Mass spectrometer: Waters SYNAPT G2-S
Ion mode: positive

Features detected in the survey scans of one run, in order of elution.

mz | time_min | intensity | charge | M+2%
510.698 | 11.03 | 3.2e2 | - | -
241.244 | 11.03 | 2.8e2 | - | -
383.230 | 11.03 | 2.7e2 | - | -
518.204 | 11.03 | 2.6e2 | - | -
837.569 | 11.03 | 2.4e2 | - | -
311.138 | 11.03 | 1.8e2 | - | -
283.269 | 11.04 | 4.0e2 | - | -
790.125 | 11.04 | 3.4e2 | - | -
575.515 | 11.04 | 3.1e2 | - | -
1035.407 | 11.04 | 2.3e2 | - | -
369.256 | 11.04 | 1.8e2 | - | -
508.012 | 11.05 | 5.5e2 | - | -
170.132 | 11.06 | 3.9e2 | - | -
366.288 | 11.06 | 3.8e2 | - | -
133.068 | 11.06 | 2.6e2 | - | -
261.134 | 11.06 | 3.6e2 | - | -
159.063 | 11.06 | 3.6e2 | - | -
1054.378 | 11.06 | 2.6e2 | - | -
300.294 | 11.06 | 2.3e2 | - | -
221.195 | 11.08 | 1.4e2 | - | -
301.295 | 11.08 | 4.5e2 | - | -
567.244 | 11.08 | 1.8e2 | - | -
950.305 | 11.08 | 1.4e2 | - | -
912.580 | 11.09 | 4.9e2 | - | -
516.687 | 11.09 | 4.3e2 | - | -
373.313 | 11.09 | 3.6e2 | - | -
395.299 | 11.09 | 2.2e2 | - | -
187.153 | 11.09 | 2.1e2 | - | -
541.284 | 11.09 | 5.0e2 | - | -
1020.384 | 11.09 | 4.2e2 | - | -
140.005 | 11.09 | 3.0e2 | - | -
346.318 | 11.09 | 2.5e2 | - | -
1028.356 | 11.10 | 3.1e2 | - | -
551.515 | 11.10 | 2.7e2 | - | -
311.135 | 11.10 | 2.7e2 | - | -
411.290 | 11.10 | 2.3e2 | - | -
263.241 | 11.11 | 3.1e2 | - | -
527.691 | 11.11 | 2.1e2 | - | -
927.543 | 11.11 | 3.6e2 | - | -
399.282 | 11.11 | 2.5e2 | - | -
